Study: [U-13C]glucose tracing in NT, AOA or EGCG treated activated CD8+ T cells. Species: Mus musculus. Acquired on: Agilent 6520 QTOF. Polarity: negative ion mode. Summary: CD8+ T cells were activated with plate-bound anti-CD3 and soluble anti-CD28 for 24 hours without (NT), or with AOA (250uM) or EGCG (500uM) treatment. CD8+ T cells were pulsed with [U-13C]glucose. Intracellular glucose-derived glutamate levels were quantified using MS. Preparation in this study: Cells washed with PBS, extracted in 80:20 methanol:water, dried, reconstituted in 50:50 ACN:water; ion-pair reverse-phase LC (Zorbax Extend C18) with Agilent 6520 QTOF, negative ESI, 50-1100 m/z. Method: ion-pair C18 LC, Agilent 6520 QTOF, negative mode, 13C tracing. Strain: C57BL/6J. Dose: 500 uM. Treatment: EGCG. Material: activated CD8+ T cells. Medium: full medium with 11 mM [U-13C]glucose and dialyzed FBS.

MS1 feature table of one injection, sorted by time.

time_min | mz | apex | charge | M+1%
3.35 | 201.002 | 1.6e3 | - | -
3.35 | 116.006 | 1.3e3 | - | -
3.35 | 525.016 | 1.2e3 | - | -
3.35 | 192.993 | 2.3e3 | - | -
3.35 | 228.998 | 1.9e3 | - | -
3.35 | 92.996 | 1.5e3 | - | -
3.35 | 227.966 | 1.4e3 | - | -
3.35 | 218.995 | 2.8e3 | - | -
3.35 | 262.999 | 2.2e3 | - | -
3.35 | 303.005 | 2.2e3 | - | -
3.35 | 389.005 | 1.9e3 | - | -
3.35 | 347.005 | 1.7e3 | - | -
3.36 | 357.003 | 2.4e3 | 1 | 16
3.36 | 391.004 | 2.4e3 | - | -
3.36 | 197.807 | 2.3e3 | - | -
3.36 | 238.998 | 1.9e3 | - | -
3.36 | 263.003 | 1.9e3 | - | -
3.36 | 315.008 | 1.8e3 | - | -
3.36 | 425.008 | 1.8e3 | - | -
3.36 | 133.007 | 1.4e3 | - | -
3.36 | 517.014 | 1.4e3 | - | -
3.36 | 513.015 | 1.3e3 | - | -
3.36 | 630.979 | 1.1e3 | - | -
3.36 | 339.004 | 2.6e3 | - | -
3.36 | 228.995 | 2.2e3 | - | -
3.36 | 365.014 | 1.7e3 | - | -
3.36 | 465.014 | 1.7e3 | - | -
3.36 | 519.018 | 1.5e3 | - | -
3.37 | 289.007 | 2.6e3 | - | -
3.37 | 345.001 | 2.1e3 | - | -
3.37 | 437.013 | 2.1e3 | - | -
3.37 | 435.008 | 1.8e3 | - | -
3.37 | 445.013 | 1.7e3 | - | -
3.37 | 447.014 | 1.6e3 | - | -
3.37 | 477.015 | 1.5e3 | - | -
3.37 | 224.999 | 2.3e3 | - | -
3.37 | 192.998 | 2.1e3 | - | -
3.37 | 271.009 | 1.6e3 | - | -
3.37 | 205.014 | 1.5e3 | - | -
3.37 | 493.014 | 1.4e3 | - | -
3.37 | 499.018 | 1.2e3 | - | -
3.38 | 276.996 | 4.2e3 | - | -
3.38 | 351.006 | 2.8e3 | - | -
3.38 | 301.003 | 2.5e3 | - | -
3.38 | 423.008 | 2.2e3 | - | -
3.38 | 371.006 | 2.0e3 | - | -
3.38 | 501.016 | 1.7e3 | - | -
3.38 | 531.000 | 1.6e3 | - | -
3.38 | 175.010 | 1.4e3 | - | -
3.38 | 489.009 | 1.4e3 | - | -
3.38 | 146.017 | 1.3e3 | - | -
3.38 | 307.002 | 2.8e3 | - | -
3.38 | 235.001 | 2.2e3 | - | -
3.38 | 207.002 | 2.0e3 | - | -
3.38 | 505.013 | 1.6e3 | - | -
3.38 | 185.003 | 1.5e3 | - | -
3.38 | 503.014 | 1.3e3 | - | -
3.38 | 209.003 | 4.4e3 | - | -
3.38 | 337.010 | 2.4e3 | - | -
3.38 | 401.008 | 2.4e3 | - | -
3.38 | 115.920 | 2.4e3 | - | -
3.38 | 415.014 | 1.9e3 | - | -
3.38 | 429.010 | 1.8e3 | 1 | 22
3.39 | 341.004 | 3.5e3 | - | -
3.39 | 132.922 | 2.6e3 | - | -
3.39 | 283.009 | 2.0e3 | - | -
3.39 | 421.011 | 1.9e3 | - | -
3.39 | 242.995 | 1.8e3 | - | -
3.39 | 365.010 | 1.8e3 | - | -
3.39 | 409.003 | 1.8e3 | - | -
3.39 | 483.015 | 1.7e3 | - | -
3.39 | 473.011 | 1.7e3 | - | -
3.39 | 188.990 | 1.6e3 | - | -
3.39 | 417.008 | 2.5e3 | 1 | 21
3.39 | 369.006 | 2.3e3 | - | -
3.39 | 230.998 | 2.0e3 | - | -
3.39 | 413.012 | 1.9e3 | - | -
3.39 | 261.019 | 1.3e3 | - | -
3.40 | 162.998 | 3.4e3 | - | -
3.40 | 191.009 | 2.2e3 | - | -
3.40 | 455.010 | 2.1e3 | - | -
3.40 | 237.000 | 2.1e3 | - | -
3.40 | 363.011 | 2.1e3 | - | -
3.40 | 441.007 | 1.9e3 | - | -
3.40 | 293.002 | 1.7e3 | - | -
3.40 | 493.019 | 1.3e3 | - | -
3.40 | 168.994 | 2.4e3 | - | -
3.40 | 188.992 | 1.9e3 | - | -
3.40 | 347.006 | 1.9e3 | - | -
3.40 | 101.933 | 1.8e3 | - | -
3.40 | 459.017 | 1.4e3 | - | -
3.40 | 189.035 | 1.3e3 | - | -
3.40 | 323.008 | 3.3e3 | 1 | 17
3.40 | 247.000 | 2.5e3 | - | -
3.40 | 251.004 | 2.3e3 | - | -
3.40 | 253.000 | 2.0e3 | - | -
3.40 | 353.006 | 1.8e3 | - | -
3.40 | 471.013 | 1.6e3 | - | -
3.41 | 355.010 | 2.9e3 | - | -
3.41 | 359.002 | 2.7e3 | - | -
3.41 | 299.007 | 2.4e3 | - | -
3.41 | 275.000 | 2.4e3 | - | -
3.41 | 295.008 | 2.3e3 | - | -
3.41 | 393.003 | 1.9e3 | - | -
3.41 | 397.007 | 1.8e3 | - | -
3.41 | 142.993 | 1.6e3 | - | -
3.41 | 275.088 | 1.2e3 | - | -
3.41 | 241.006 | 3.9e3 | - | -
3.41 | 373.006 | 3.0e3 | - | -
3.41 | 441.014 | 1.7e3 | - | -
3.41 | 467.010 | 1.7e3 | 1 | 28
3.41 | 479.014 | 1.6e3 | - | -
3.42 | 273.012 | 3.1e3 | - | -
3.42 | 257.001 | 2.4e3 | - | -
3.42 | 329.003 | 2.0e3 | - | -
3.42 | 389.004 | 1.8e3 | - | -
3.42 | 507.013 | 1.4e3 | - | -
3.42 | 569.017 | 1.3e3 | - | -
3.42 | 264.999 | 2.6e3 | - | -
3.42 | 278.995 | 1.9e3 | - | -
3.42 | 187.044 | 1.8e3 | - | -
3.42 | 210.998 | 1.4e3 | - | -
3.42 | 351.009 | 2.5e3 | - | -
3.42 | 263.002 | 2.2e3 | - | -
3.42 | 134.894 | 2.1e3 | - | -
3.42 | 139.002 | 1.9e3 | - | -
3.42 | 439.009 | 1.9e3 | - | -
3.42 | 271.006 | 1.7e3 | - | -
3.42 | 511.017 | 1.5e3 | - | -
3.42 | 443.010 | 1.5e3 | 1 | 25
3.43 | 135.971 | 3.1e3 | - | -
3.43 | 319.003 | 2.7e3 | - | -
3.43 | 405.011 | 2.3e3 | - | -
3.43 | 349.007 | 2.3e3 | - | -
3.43 | 325.001 | 2.3e3 | - | -
3.43 | 192.995 | 2.2e3 | - | -
3.43 | 395.010 | 2.2e3 | - | -
3.43 | 481.005 | 1.9e3 | - | -
3.43 | 485.009 | 1.5e3 | - | -
3.43 | 197.005 | 1.2e3 | - | -
3.43 | 213.004 | 2.5e3 | - | -
3.43 | 397.014 | 1.9e3 | - | -
3.43 | 457.012 | 1.8e3 | - | -
3.43 | 487.014 | 1.7e3 | - | -
3.43 | 247.056 | 1.6e3 | - | -
3.43 | 543.015 | 1.2e3 | - | -
3.43 | 565.021 | 1.1e3 | - | -
3.44 | 387.010 | 2.3e3 | - | -
3.44 | 283.008 | 2.1e3 | - | -
3.44 | 403.010 | 2.1e3 | - | -
3.44 | 379.006 | 1.9e3 | - | -
3.44 | 427.016 | 1.8e3 | - | -
3.44 | 443.014 | 1.7e3 | - | -
3.44 | 199.006 | 1.2e3 | - | -
3.44 | 281.007 | 2.4e3 | - | -
3.44 | 315.007 | 2.0e3 | - | -
3.44 | 377.010 | 1.8e3 | - | -
3.44 | 255.006 | 1.8e3 | - | -
3.44 | 133.008 | 1.5e3 | - | -
3.44 | 529.020 | 1.3e3 | - | -
3.44 | 433.012 | 2.2e3 | - | -
3.44 | 385.005 | 1.9e3 | - | -
3.44 | 186.998 | 1.6e3 | - | -
3.44 | 151.001 | 1.4e3 | - | -
3.44 | 173.024 | 1.3e3 | - | -
3.44 | 525.014 | 1.1e3 | - | -
3.45 | 431.010 | 2.3e3 | - | -
3.45 | 168.992 | 2.1e3 | - | -
3.45 | 465.016 | 1.8e3 | - | -
3.45 | 159.004 | 1.7e3 | - | -
3.45 | 580.992 | 1.3e3 | - | -
3.45 | 305.010 | 2.8e3 | - | -
3.45 | 238.999 | 2.0e3 | - | -
3.45 | 409.009 | 1.9e3 | - | -
3.45 | 263.006 | 1.9e3 | - | -
3.45 | 205.012 | 1.8e3 | - | -
3.45 | 185.007 | 1.5e3 | - | -
3.45 | 451.019 | 1.5e3 | - | -
3.45 | 523.011 | 1.3e3 | - | -
3.46 | 242.998 | 1.8e3 | - | -
3.46 | 103.029 | 1.3e3 | - | -
3.46 | 146.018 | 1.2e3 | - | -
3.46 | 275.089 | 1.2e3 | - | -
3.46 | 549.014 | 1.1e3 | - | -
3.46 | 337.010 | 2.5e3 | - | -
3.46 | 333.009 | 2.4e3 | - | -
3.46 | 331.006 | 2.4e3 | - | -
3.46 | 469.013 | 1.8e3 | - | -
3.46 | 425.012 | 1.6e3 | - | -
3.46 | 515.017 | 1.3e3 | - | -
3.46 | 349.011 | 2.2e3 | - | -
3.46 | 481.010 | 2.0e3 | - | -
3.46 | 551.019 | 1.3e3 | - | -
3.46 | 533.015 | 1.2e3 | - | -
3.47 | 159.045 | 2.5e3 | - | -
3.47 | 399.011 | 2.4e3 | 1 | 18
3.47 | 419.011 | 2.1e3 | 1 | 25
3.47 | 229.002 | 2.0e3 | - | -
3.47 | 489.008 | 1.7e3 | - | -
3.47 | 447.011 | 1.5e3 | - | -
